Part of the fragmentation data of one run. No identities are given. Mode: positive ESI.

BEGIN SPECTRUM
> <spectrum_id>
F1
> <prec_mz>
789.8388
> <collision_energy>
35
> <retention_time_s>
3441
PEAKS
288.009  7
348.930  11
601.538  9
693.524  31
700.240  15
718.038  49
743.096  8
744.286  46
749.242  41
766.875  15
771.532  100
772.471  53
END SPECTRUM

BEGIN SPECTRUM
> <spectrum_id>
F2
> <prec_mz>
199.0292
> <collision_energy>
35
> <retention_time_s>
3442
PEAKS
68.903  11
70.996  4
72.051  4
78.986  7
80.898  17
83.085  26
84.061  4
86.001  6
93.085  11
95.065  12
97.056  22
99.989  13
106.945  15
111.138  12
113.961  9
121.049  16
125.169  6
128.164  9
135.143  4
157.888  100
163.096  6
181.198  10
END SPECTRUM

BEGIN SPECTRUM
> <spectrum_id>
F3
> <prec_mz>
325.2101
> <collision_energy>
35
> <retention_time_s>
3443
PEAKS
212.165  6
213.126  4
247.286  3
268.234  100
269.190  98
279.230  4
283.837  4
307.127  22
END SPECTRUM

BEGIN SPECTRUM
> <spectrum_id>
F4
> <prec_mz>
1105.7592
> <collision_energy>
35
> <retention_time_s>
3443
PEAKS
765.073  22
1069.324  9
1082.737  100
1094.749  61
1096.863  18
END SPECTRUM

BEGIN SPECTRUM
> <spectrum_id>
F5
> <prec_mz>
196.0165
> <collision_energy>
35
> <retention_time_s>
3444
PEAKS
81.024  2
99.092  2
107.144  2
110.095  6
111.151  3
133.103  3
136.086  2
137.954  100
138.999  13
150.043  3
151.065  7
151.999  8
153.068  6
154.970  88
163.014  3
167.983  3
177.122  16
178.119  14
END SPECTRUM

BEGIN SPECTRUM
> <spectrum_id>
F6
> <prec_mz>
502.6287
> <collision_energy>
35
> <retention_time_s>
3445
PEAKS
235.243  6
240.189  5
312.208  6
337.663  6
359.324  7
363.131  5
384.331  8
386.261  5
411.454  7
426.781  6
428.258  7
448.687  5
449.294  11
455.861  5
457.546  6
459.970  5
460.982  6
476.742  6
481.830  5
484.474  100
485.375  86
493.098  14
END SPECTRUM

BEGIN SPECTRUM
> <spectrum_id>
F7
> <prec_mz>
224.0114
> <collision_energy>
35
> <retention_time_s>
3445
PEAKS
152.018  10
153.043  10
165.073  3
182.907  100
187.225  2
195.093  4
196.192  4
200.954  6
202.993  2
205.119  9
206.931  40
208.090  29
209.029  2
210.064  7
END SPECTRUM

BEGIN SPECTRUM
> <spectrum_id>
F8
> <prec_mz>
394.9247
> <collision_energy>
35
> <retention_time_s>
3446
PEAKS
133.157  3
144.871  5
159.157  7
185.057  5
205.171  4
241.305  3
251.249  3
277.212  3
294.260  3
311.233  5
321.356  3
327.322  7
337.346  4
338.947  8
348.189  13
349.109  12
352.062  7
353.087  10
353.991  7
358.943  12
373.755  5
377.443  100
END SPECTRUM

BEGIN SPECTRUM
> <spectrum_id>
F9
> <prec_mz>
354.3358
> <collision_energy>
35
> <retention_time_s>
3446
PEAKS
312.805  3
326.398  100
336.283  20
337.296  5
END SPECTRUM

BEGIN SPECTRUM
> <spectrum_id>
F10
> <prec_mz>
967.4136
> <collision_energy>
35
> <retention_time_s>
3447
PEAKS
339.992  6
342.302  15
466.325  17
551.511  7
805.649  39
822.958  24
854.145  18
871.526  24
877.228  15
901.885  11
921.131  24
948.572  74
949.523  100
960.777  24
END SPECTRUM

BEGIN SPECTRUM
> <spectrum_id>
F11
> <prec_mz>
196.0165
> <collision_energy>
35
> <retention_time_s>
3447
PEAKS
97.090  2
133.052  7
134.052  2
135.082  4
136.053  3
138.012  94
139.060  12
149.146  5
151.163  8
151.967  10
154.984  100
163.018  3
172.931  2
177.028  14
178.098  16
END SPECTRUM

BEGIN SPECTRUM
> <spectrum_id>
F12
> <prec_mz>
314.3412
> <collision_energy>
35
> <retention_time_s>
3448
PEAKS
273.068  10
296.300  100
296.962  3
END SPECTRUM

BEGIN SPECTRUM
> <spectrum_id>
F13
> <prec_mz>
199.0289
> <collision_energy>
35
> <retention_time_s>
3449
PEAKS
69.025  14
70.926  4
72.049  5
79.013  5
80.949  15
82.987  25
86.050  6
93.000  12
94.980  14
95.960  3
96.981  25
99.985  9
107.044  18
109.062  4
111.031  17
113.979  11
121.117  18
125.095  6
128.141  8
156.199  5
157.981  100
181.121  6
END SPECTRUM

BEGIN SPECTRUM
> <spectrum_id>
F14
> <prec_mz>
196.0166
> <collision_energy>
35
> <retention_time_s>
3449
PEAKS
106.946  2
109.983  4
124.027  3
133.107  3
136.818  3
137.946  89
139.010  17
152.011  7
153.003  6
154.945  100
163.123  4
167.980  4
172.975  7
174.815  2
177.134  14
178.123  18
180.157  3
181.113  5
END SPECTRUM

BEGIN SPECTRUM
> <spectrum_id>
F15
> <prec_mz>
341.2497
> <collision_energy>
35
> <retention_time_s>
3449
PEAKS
116.013  2
148.990  2
247.310  5
305.337  3
313.386  3
323.242  100
END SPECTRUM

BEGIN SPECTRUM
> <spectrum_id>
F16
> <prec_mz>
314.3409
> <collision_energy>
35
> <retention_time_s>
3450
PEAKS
273.122  10
296.336  100
297.295  4
304.713  2
END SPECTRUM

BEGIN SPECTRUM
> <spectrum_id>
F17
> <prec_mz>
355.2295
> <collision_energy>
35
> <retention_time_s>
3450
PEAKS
313.835  24
319.316  2
326.393  100
327.384  29
331.823  3
337.357  45
END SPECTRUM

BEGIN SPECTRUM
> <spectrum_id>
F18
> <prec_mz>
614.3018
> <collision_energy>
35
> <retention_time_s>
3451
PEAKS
265.290  11
307.357  18
357.309  14
367.004  16
392.910  10
397.225  10
459.398  10
485.877  17
554.553  14
559.623  20
566.912  21
567.779  19
570.800  11
578.505  15
586.837  10
591.478  20
593.255  21
595.503  43
596.537  63
597.314  100
601.946  16
605.052  40
END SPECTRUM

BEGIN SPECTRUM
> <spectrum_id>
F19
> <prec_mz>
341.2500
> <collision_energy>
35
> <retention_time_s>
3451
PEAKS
135.025  3
147.102  2
148.966  2
161.123  2
247.227  5
305.294  3
312.357  10
323.216  100
END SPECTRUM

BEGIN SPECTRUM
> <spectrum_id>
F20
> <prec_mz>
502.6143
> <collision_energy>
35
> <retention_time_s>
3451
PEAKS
219.127  9
281.301  6
308.166  4
369.218  5
383.463  4
385.060  5
410.090  5
413.233  7
425.135  5
428.858  5
431.346  10
438.181  17
457.695  7
458.363  7
459.452  5
460.764  6
478.805  9
481.696  8
483.246  5
484.376  31
485.243  100
494.034  7
END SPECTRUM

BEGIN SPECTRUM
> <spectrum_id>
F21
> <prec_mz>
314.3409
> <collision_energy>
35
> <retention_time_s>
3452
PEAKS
268.274  2
273.113  11
290.883  3
296.356  100
END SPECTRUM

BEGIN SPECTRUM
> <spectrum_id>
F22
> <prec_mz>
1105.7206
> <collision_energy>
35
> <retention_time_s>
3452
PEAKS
679.653  13
735.645  83
971.838  22
995.616  38
1043.537  29
1087.900  100
1088.698  18
1095.790  71
END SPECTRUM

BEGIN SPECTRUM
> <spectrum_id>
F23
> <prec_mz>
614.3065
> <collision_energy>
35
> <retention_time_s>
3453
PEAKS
223.050  6
242.016  10
307.336  8
401.318  9
403.476  14
464.389  9
485.969  17
495.974  9
508.397  9
509.159  24
510.540  6
562.326  6
568.263  10
570.222  14
577.908  16
578.536  9
579.163  13
595.722  51
596.374  100
597.295  51
602.814  6
603.807  15
END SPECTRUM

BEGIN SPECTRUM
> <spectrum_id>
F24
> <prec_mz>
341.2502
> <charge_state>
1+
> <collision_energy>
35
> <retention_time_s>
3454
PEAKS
121.025  4
135.162  3
147.003  2
175.073  3
216.976  2
247.266  4
298.340  3
305.209  5
323.259  100
END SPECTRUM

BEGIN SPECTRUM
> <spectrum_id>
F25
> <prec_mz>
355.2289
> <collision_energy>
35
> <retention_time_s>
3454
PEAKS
261.159  4
267.096  5
271.338  2
313.933  32
319.215  6
336.353  26
337.297  100
338.328  3
END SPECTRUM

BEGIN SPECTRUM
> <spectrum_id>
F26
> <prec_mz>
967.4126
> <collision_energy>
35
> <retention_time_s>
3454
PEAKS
552.104  28
623.294  56
775.534  47
784.606  24
787.681  23
847.522  37
930.955  35
935.813  26
945.937  44
948.986  100
949.861  76
END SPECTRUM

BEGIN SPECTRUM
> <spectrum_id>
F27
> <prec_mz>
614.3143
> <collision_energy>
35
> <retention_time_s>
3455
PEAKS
347.404  6
357.242  5
400.309  6
487.143  8
500.474  15
506.978  7
521.384  8
543.420  5
550.167  5
553.464  11
557.287  6
568.876  15
570.896  10
577.654  10
578.333  10
582.459  5
585.114  16
590.353  8
593.401  28
595.221  42
596.290  100
597.389  21
END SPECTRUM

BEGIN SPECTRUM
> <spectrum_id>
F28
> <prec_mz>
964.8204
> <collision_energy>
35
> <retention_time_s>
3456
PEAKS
325.292  8
593.644  78
598.940  9
652.588  20
654.623  29
732.288  31
748.219  24
792.168  26
925.448  60
944.242  19
946.185  88
946.998  100
957.541  13
END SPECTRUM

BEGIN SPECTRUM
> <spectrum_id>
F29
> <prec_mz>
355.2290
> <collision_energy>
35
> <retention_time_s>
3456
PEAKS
261.213  3
267.048  4
279.312  2
309.228  4
313.809  28
319.226  8
331.709  5
337.287  100
END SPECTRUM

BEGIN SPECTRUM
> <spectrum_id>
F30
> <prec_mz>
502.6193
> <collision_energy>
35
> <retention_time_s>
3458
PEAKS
193.166  8
274.204  8
277.117  5
316.229  9
359.147  6
388.234  5
389.178  13
397.376  15
414.159  9
415.089  6
416.412  21
436.997  8
456.313  23
457.283  31
458.245  16
458.999  5
461.391  30
467.085  21
467.712  7
484.194  41
485.268  100
486.367  20
END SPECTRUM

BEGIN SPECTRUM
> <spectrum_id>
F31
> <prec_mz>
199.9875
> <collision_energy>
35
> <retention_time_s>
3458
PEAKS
158.841  100
182.075  3
END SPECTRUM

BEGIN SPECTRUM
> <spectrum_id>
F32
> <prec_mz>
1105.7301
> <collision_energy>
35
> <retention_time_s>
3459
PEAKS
1061.445  23
1087.303  100
END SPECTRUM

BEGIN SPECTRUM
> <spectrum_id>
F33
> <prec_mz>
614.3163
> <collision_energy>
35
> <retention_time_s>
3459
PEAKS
251.177  4
252.191  5
315.032  7
349.379  7
356.937  3
383.764  5
404.208  12
428.119  4
462.421  10
509.346  9
527.835  12
539.125  5
560.803  3
564.070  15
565.493  3
567.952  8
571.270  8
577.102  7
578.015  8
596.069  100
597.291  14
599.962  3
END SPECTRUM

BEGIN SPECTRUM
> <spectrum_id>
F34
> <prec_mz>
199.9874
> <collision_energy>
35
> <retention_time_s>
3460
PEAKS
83.032  2
158.859  100
182.125  2
END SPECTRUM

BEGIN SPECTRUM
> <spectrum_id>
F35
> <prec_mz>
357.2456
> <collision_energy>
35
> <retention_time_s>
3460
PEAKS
149.177  2
245.147  3
315.833  7
321.363  13
327.331  3
339.350  100
340.419  12
END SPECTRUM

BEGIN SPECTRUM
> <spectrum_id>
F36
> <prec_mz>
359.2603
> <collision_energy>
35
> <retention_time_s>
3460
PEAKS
106.056  4
251.303  2
296.359  9
312.368  5
315.375  4
317.933  2
340.411  100
341.358  55
END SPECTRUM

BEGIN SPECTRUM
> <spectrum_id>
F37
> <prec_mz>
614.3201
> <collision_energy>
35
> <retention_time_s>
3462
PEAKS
214.201  6
234.965  13
265.312  7
283.047  7
299.220  7
314.340  17
426.179  8
432.448  7
481.237  11
508.405  10
509.244  15
550.231  11
568.591  14
570.269  7
577.234  8
578.288  6
588.515  8
590.593  25
595.014  13
595.634  22
596.263  100
597.375  31
END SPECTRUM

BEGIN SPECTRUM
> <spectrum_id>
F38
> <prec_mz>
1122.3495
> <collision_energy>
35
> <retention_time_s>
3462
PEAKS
658.226  6
666.328  8
667.242  4
685.910  4
746.001  6
758.249  4
766.238  14
767.215  6
768.605  3
778.121  20
779.008  7
790.220  9
858.143  14
878.083  22
879.239  8
884.523  3
890.184  36
990.083  100
991.257  23
1001.494  7
1008.344  3
1090.479  4
END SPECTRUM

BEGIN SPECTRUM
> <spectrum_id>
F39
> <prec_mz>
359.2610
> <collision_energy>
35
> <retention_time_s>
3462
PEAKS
101.950  3
106.035  8
265.183  2
298.361  4
313.366  5
314.375  14
317.208  2
318.029  2
323.286  10
341.357  100
END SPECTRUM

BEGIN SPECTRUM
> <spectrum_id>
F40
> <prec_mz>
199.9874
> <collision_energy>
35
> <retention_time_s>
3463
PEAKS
158.875  100
END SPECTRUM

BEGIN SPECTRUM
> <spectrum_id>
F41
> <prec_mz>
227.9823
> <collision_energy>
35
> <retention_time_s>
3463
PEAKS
186.981  100
192.059  2
199.104  2
207.125  5
210.229  12
END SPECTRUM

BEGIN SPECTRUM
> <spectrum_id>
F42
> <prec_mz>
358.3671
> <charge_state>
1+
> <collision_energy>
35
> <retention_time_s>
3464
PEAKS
101.987  12
106.094  39
185.136  4
197.194  4
213.050  6
214.981  4
246.216  6
274.141  9
275.021  22
285.811  4
291.814  18
295.320  13
296.335  74
301.320  6
312.385  42
317.124  30
322.049  19
323.085  7
330.393  15
334.861  13
341.414  100
345.023  4
END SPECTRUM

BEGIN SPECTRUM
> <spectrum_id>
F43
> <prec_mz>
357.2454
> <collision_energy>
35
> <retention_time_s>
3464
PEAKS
245.253  3
263.148  3
296.341  5
297.344  2
303.320  3
316.101  6
320.747  2
328.382  4
338.416  47
339.289  100
340.372  9
END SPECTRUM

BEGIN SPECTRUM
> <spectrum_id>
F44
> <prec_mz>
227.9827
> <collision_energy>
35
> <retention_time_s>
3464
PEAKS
170.930  4
185.162  6
186.898  100
210.119  8
END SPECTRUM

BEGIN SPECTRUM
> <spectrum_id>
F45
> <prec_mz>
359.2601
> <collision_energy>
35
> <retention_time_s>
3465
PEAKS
106.068  9
121.067  2
286.157  3
313.348  7
315.372  4
317.263  3
318.103  2
323.354  8
331.274  2
341.392  100
END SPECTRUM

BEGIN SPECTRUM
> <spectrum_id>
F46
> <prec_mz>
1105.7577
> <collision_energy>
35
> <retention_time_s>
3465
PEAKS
561.517  44
1003.928  100
1063.094  65
1087.566  62
END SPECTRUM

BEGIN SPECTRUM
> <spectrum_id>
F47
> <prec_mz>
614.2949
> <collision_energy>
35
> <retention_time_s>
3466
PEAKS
206.995  7
265.240  10
288.179  9
307.243  14
314.276  6
375.441  9
479.118  7
508.114  27
516.142  13
532.865  14
540.293  13
550.304  8
555.327  12
567.905  16
569.804  6
577.630  19
579.065  7
582.415  17
591.825  22
595.737  100
596.720  32
597.376  39
END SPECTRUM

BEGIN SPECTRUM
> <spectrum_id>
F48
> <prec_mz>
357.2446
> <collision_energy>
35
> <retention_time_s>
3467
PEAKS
245.261  3
316.172  6
321.281  8
338.410  57
339.330  100
END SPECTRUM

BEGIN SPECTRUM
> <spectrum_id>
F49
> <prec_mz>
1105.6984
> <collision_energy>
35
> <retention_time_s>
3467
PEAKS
757.665  100
842.878  13
886.791  27
1059.828  22
1061.411  58
1086.891  85
1088.644  12
END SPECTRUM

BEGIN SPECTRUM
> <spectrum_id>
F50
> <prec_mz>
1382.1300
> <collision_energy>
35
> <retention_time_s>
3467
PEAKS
1262.352  8
1323.894  37
1337.980  100
1352.329  23
1357.813  11
END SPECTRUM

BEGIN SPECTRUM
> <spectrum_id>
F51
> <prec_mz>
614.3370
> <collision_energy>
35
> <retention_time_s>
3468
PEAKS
268.933  8
286.288  13
287.106  21
299.328  8
307.292  18
309.037  13
404.492  9
418.258  19
456.037  8
459.486  6
462.475  13
496.706  9
523.401  8
553.658  8
573.296  10
575.166  7
577.824  13
581.579  22
585.705  9
595.533  57
596.279  100
597.428  44
END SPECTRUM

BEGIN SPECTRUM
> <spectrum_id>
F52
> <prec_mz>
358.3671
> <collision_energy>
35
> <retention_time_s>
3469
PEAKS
102.052  13
106.121  26
260.231  3
272.198  2
273.809  4
274.928  15
286.341  18
292.045  2
295.337  5
297.354  2
298.334  17
306.808  3
310.722  2
313.304  6
315.751  7
317.196  24
322.288  25
330.196  2
334.838  5
338.236  3
339.769  100
348.835  3
END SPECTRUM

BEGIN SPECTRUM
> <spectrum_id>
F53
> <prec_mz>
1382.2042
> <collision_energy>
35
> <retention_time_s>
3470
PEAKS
1344.813  77
1362.227  68
1372.964  100
END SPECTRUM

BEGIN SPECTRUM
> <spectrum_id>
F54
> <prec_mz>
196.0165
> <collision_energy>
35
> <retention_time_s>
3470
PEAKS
110.012  4
118.937  3
124.028  5
137.992  100
139.145  14
149.012  2
151.033  4
151.940  10
153.044  4
154.884  98
159.005  2
165.097  4
173.068  5
176.196  3
177.101  9
178.106  10
END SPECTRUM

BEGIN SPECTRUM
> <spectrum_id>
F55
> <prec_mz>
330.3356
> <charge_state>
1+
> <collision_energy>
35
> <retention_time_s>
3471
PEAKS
102.085  3
106.016  6
286.351  6
288.298  2
289.019  4
312.351  100
313.235  4
321.690  2
END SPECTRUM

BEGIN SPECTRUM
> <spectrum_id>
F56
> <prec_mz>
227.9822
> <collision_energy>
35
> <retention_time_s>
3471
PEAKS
98.978  2
130.083  2
141.078  2
144.026  2
157.136  4
159.954  5
171.184  4
185.200  4
186.925  100
200.219  2
204.872  3
207.173  5
208.864  2
210.088  11
210.964  2
213.103  2
219.118  2
END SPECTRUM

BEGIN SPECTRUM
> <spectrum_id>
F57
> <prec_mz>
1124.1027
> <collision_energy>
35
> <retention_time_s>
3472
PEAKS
952.229  13
980.991  15
991.514  32
993.465  38
1010.491  28
1052.437  18
1096.426  15
1105.661  32
1106.419  100
1115.431  48
END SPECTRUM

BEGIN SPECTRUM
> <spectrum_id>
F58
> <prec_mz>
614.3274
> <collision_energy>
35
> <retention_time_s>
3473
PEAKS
283.227  8
309.104  7
330.976  7
374.112  13
398.288  8
401.388  9
411.472  9
417.984  7
520.884  16
541.994  8
555.469  6
556.895  9
564.823  12
567.774  26
568.563  14
577.613  7
590.929  10
593.457  9
595.579  20
596.249  100
597.031  33
608.209  11
END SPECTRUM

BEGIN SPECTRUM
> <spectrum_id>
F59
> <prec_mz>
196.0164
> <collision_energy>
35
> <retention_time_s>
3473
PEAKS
110.062  3
124.081  6
132.890  2
133.924  3
136.156  2
138.098  71
139.045  15
140.172  3
151.132  7
152.032  8
154.891  100
159.086  2
163.127  5
165.166  3
166.121  2
167.194  2
168.183  2
172.971  5
177.174  15
178.176  16
179.192  2
184.235  20
END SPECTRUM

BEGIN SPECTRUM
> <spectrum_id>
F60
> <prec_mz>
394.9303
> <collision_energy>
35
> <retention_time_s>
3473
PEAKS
161.204  3
171.200  2
213.150  4
223.259  2
235.186  3
237.032  3
254.202  2
269.181  4
293.250  3
297.038  2
315.845  3
339.026  3
348.693  2
349.381  5
352.300  8
353.680  3
358.344  6
359.232  3
367.442  9
371.675  2
376.298  28
377.406  100
END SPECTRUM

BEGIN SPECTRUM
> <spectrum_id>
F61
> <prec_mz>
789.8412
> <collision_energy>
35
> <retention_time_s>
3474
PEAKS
261.143  74
271.173  20
314.337  89
401.237  31
433.326  92
491.413  55
506.032  100
608.867  52
634.234  82
644.245  22
655.518  24
663.231  38
663.974  60
700.985  42
720.734  100
742.965  59
743.913  53
746.894  29
752.646  53
754.221  73
771.482  52
772.488  25
END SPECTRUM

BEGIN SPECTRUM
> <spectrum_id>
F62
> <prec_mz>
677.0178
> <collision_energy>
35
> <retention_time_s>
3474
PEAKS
333.407  15
342.187  12
392.848  17
396.086  10
409.217  12
469.195  14
508.797  32
524.056  11
567.424  19
592.880  19
600.649  11
622.906  8
632.681  29
634.722  9
636.404  9
638.928  10
640.594  43
649.430  20
658.600  35
659.542  100
660.531  10
674.885  13
END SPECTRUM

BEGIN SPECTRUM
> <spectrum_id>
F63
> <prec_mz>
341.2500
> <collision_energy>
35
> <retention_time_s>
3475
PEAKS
121.150  2
135.097  4
160.892  3
245.276  2
247.272  3
299.307  2
323.212  100
END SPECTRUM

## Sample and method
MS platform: LTQ-FT (Thermo Fisher Scientific)
Sample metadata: blank or medium control
Dataset: LC-MS analysis of parsley
